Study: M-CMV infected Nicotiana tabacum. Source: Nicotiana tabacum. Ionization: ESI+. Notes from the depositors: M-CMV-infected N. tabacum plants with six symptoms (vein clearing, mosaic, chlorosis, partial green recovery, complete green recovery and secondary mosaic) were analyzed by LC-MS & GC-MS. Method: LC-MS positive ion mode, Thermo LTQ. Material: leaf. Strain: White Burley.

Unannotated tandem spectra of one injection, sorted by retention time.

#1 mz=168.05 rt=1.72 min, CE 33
151.03:100

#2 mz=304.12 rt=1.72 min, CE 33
199.13:19,285.48:5,286.89:100

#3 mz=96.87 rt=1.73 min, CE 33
95.95:45,96.98:100

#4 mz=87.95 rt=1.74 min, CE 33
70.92:1,87.88:100

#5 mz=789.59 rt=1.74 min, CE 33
267.19:7,285.30:12,391.55:7,447.41:8,609.19:5,627.58:34,628.63:7,706.46:100,707.65:27,732.71:91,733.73:30,746.63:29,747.65:10,758.57:7,771.45:11,772.67:5

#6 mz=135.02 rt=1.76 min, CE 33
88.88:100,134.90:14

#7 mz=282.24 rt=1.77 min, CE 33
84.93:7,162.97:8,228.41:14,229.02:100,246.91:8,265.00:5

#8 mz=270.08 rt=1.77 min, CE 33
252.99:100

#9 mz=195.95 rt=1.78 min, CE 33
163.21:19,163.91:100,176.97:6,178.00:6,178.98:6,181.66:7

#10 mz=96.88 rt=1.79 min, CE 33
68.93:1,96.95:100

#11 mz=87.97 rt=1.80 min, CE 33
70.96:1,87.97:100

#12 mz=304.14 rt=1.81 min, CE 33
199.27:19,216.95:8,220.00:10,258.03:11,286.42:36,287.03:100
